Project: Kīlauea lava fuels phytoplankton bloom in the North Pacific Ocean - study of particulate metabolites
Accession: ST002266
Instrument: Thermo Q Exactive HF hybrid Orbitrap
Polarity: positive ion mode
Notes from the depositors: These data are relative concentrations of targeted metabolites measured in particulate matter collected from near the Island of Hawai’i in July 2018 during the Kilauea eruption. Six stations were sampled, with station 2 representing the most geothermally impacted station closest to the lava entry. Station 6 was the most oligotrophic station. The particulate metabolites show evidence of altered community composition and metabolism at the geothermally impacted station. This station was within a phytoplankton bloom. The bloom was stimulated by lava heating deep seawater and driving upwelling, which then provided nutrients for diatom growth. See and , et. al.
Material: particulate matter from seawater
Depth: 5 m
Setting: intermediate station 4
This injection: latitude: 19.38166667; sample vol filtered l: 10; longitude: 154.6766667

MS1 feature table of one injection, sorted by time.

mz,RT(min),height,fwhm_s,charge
267.1591,8.92,8.4e4,2,-
102.0917,8.92,7.1e4,5,-
156.9906,8.92,2.2e5,4,-
197.0202,8.92,6.0e4,20,-
131.0350,8.92,4.3e4,9,-
299.2006,8.92,4.1e4,5,-
124.0443,8.92,3.9e4,3,-
183.9884,8.93,4.3e4,3,-
141.9835,8.93,4.7e4,3,-
110.5206,8.94,2.1e5,487,-
307.2267,8.96,7.0e4,3,-
156.9906,8.96,2.1e5,3,-
303.8837,8.96,7.6e4,7,-
102.0424,8.96,5.3e4,17,-
103.0322,8.97,2.0e5,182,-
244.2272,8.97,6.4e4,4,-
267.1954,8.97,4.9e4,6,-
228.9331,8.97,3.9e4,4,-
183.9882,8.98,4.5e4,3,-
135.0966,8.98,8.6e5,3,1
193.1020,8.98,2.7e5,3,1
359.2427,8.98,2.0e5,3,1
134.0903,8.98,1.5e5,3,-
136.1001,8.98,8.0e4,3,-
126.5422,8.98,6.2e4,3,-
141.9835,8.98,5.0e4,3,-
355.1751,8.98,4.4e4,4,-
268.1794,8.98,4.0e4,3,-
192.0957,8.99,7.9e5,3,1
313.1787,8.99,2.5e5,3,-
231.1380,8.99,1.9e5,3,1
315.1880,8.99,1.7e5,2,-
249.1485,8.99,1.5e5,3,1
167.5483,8.99,6.5e4,6,-
164.1008,8.99,5.7e4,2,-
274.0895,8.99,3.7e4,12,-
307.0965,8.99,8.8e4,3,-
213.1274,8.99,5.9e4,3,-
194.1058,8.99,3.5e4,3,-
535.8383,9.00,4.4e4,7,-
122.5363,9.02,3.9e4,24,-
221.0767,9.03,9.5e4,8,-
188.5634,9.03,2.1e5,6,-
269.2111,9.03,5.1e4,3,-
170.4693,9.03,4.0e4,11,-
209.5729,9.03,3.5e4,11,-
111.0205,9.04,5.6e5,8,-
276.9888,9.04,4.5e4,69,-
156.9906,9.04,2.1e5,11,-
95.0496,9.05,2.1e5,19,-
113.0359,9.05,1.4e5,18,-
266.8843,9.05,5.5e4,244,-
116.1437,9.05,5.1e4,194,-
194.0594,9.05,4.2e4,7,-
224.0117,9.05,1.4e5,407,-
165.9829,9.05,9.4e4,591,-
222.6067,9.06,8.7e4,7,-
111.5380,9.06,6.7e4,6,-
179.0140,9.06,4.5e4,12,-
111.5411,9.06,4.4e5,44,-
110.5189,9.06,1.3e5,435,-
275.4499,9.06,1.1e5,2,-
273.1053,9.06,1.0e5,2,-
256.2633,9.06,6.0e4,5,-
101.7687,9.06,4.1e4,7,-
102.3008,9.06,4.1e4,3,-
157.0285,9.07,2.7e5,360,-
173.9161,9.07,8.6e4,399,-
184.0373,9.07,7.7e4,258,-
141.9834,9.07,5.3e4,9,-
150.9958,9.07,4.2e4,9,-
274.0347,9.07,4.0e4,4,-
296.2559,9.07,3.7e4,4,-
186.2216,9.07,1.1e5,5,1
102.0917,9.07,8.2e4,6,-
318.2810,9.07,4.7e4,4,-
502.3010,9.07,4.1e4,3,-
174.0335,9.08,7.8e4,317,-
197.0201,9.08,7.5e4,9,-
323.2216,9.08,6.2e4,3,-
183.9884,9.09,4.9e4,5,-
112.0374,9.09,3.8e4,19,-
299.2004,9.09,3.7e4,3,-
209.0767,9.09,9.2e4,35,-
319.1540,9.09,7.4e4,3,-
319.9367,9.09,3.9e4,15,-
114.0173,9.10,4.9e4,5,-
169.0087,9.11,5.8e4,15,-
102.0916,9.11,7.7e4,3,-
95.0496,9.12,2.2e5,14,-
220.0788,9.12,3.9e4,21,-
209.1901,9.12,4.0e4,5,-
103.9559,9.13,1.9e5,4,-
254.2114,9.13,1.5e5,3,-
209.0767,9.13,7.7e4,28,-
265.1798,9.13,7.2e4,3,-
339.3006,9.13,3.6e4,2,-
272.2220,9.13,1.5e5,3,-
95.5460,9.14,3.6e4,27,-
209.0427,9.14,2.4e5,469,-
147.0078,9.15,3.8e4,59,-
227.2005,9.16,5.0e4,5,-
349.2009,9.16,3.8e4,3,-
222.6084,9.16,6.3e4,4,-
188.5634,9.17,2.0e5,4,-
111.5222,9.17,6.4e4,45,-
197.0201,9.17,5.3e4,4,-
106.0292,9.18,7.4e4,15,-
259.1904,9.19,4.9e4,3,-
183.9882,9.19,4.4e4,3,-
141.0139,9.19,8.9e4,368,-
141.9834,9.19,4.2e4,4,-
272.2583,9.19,3.8e4,3,-
297.2060,9.20,9.9e4,3,-
330.2638,9.20,4.6e4,4,-
111.0205,9.20,5.3e5,12,-
156.9906,9.20,1.8e5,4,-
279.1954,9.20,5.7e4,3,-
440.3006,9.20,3.6e4,4,-
318.3003,9.22,5.9e5,3,1
414.2849,9.23,3.6e4,2,-
169.0088,9.23,6.1e4,42,-
288.2533,9.23,5.6e4,3,-
341.1959,9.23,4.8e4,3,-
295.1904,9.24,1.5e5,3,1
295.2267,9.24,4.3e4,7,-
321.2424,9.25,7.5e4,3,-
90.0089,9.25,3.9e4,10,-
156.9906,9.26,1.9e5,2,-
222.6070,9.26,6.5e4,12,-
140.0212,9.27,4.8e5,420,-
342.2639,9.27,9.8e4,3,1
283.1329,9.27,4.2e4,3,-
352.2482,9.28,3.7e4,5,-
244.2636,9.29,9.1e4,3,-
143.0108,9.29,2.7e5,408,-
156.9906,9.30,1.9e5,4,-
415.2116,9.30,6.7e4,3,-
333.2060,9.32,5.9e4,3,-
102.0418,9.33,6.2e4,7,-
141.9835,9.33,5.2e4,10,-
269.2111,9.34,5.3e4,3,-
95.0491,9.34,1.4e5,2,-
254.2478,9.35,7.7e4,4,-
102.0917,9.36,7.1e4,4,-
272.2584,9.36,8.6e5,4,1
321.2425,9.36,1.9e5,3,1
303.2319,9.36,3.7e4,4,-
156.9906,9.37,1.7e5,2,-
366.2639,9.37,5.5e4,3,-
226.1802,9.37,7.3e4,3,-
227.2006,9.37,6.6e4,3,-
200.2372,9.37,4.0e4,4,-
180.1746,9.38,6.3e4,3,-
102.0917,9.38,6.4e4,3,-
273.1849,9.38,4.6e4,2,-
111.0205,9.39,5.0e5,8,-
288.2897,9.39,4.2e4,4,-
315.1955,9.39,3.7e4,4,-
243.1956,9.40,7.9e4,3,-
199.9880,9.42,6.7e5,10,-
141.9834,9.42,4.0e4,3,-
543.2604,9.43,4.1e4,3,-
102.3008,9.43,3.7e4,4,-
111.0206,9.44,5.2e5,2,-
156.9906,9.44,2.1e5,4,-
368.0346,9.45,3.9e4,3,-
288.2533,9.45,1.5e5,4,1
327.0079,9.45,5.8e4,2,-
333.2060,9.46,6.6e4,3,-
95.0489,9.46,1.5e5,2,-
102.0917,9.46,6.7e4,3,-
200.9912,9.46,5.3e4,6,-
183.9885,9.46,4.7e4,17,-
188.5634,9.47,2.0e5,26,-
131.0350,9.47,4.0e4,10,-
265.1798,9.47,3.7e4,3,-
102.0424,9.48,5.5e4,15,-
183.9885,9.48,4.7e4,3,-
141.9834,9.49,4.4e4,6,-
304.6903,9.49,4.0e4,22,-
156.9906,9.50,2.0e5,5,-
321.2424,9.51,1.9e5,3,1
288.2897,9.51,1.5e5,3,1
95.0443,9.51,2.7e5,19,-
303.2318,9.52,4.7e4,3,-
102.0265,9.52,4.7e4,2,-
102.0916,9.52,7.4e4,2,-
103.9559,9.53,2.1e5,24,-
239.1278,9.53,4.0e4,3,-
111.0205,9.53,5.1e5,6,-
317.2112,9.54,4.4e4,6,-
292.9592,9.55,5.7e4,79,-
211.1693,9.55,5.0e4,8,-
199.9880,9.55,6.6e5,7,-
158.0029,9.55,3.2e5,72,-
156.9906,9.55,1.9e5,4,-
141.9834,9.55,4.1e4,2,-
299.2005,9.57,3.8e4,4,-
102.0916,9.57,7.0e4,2,-
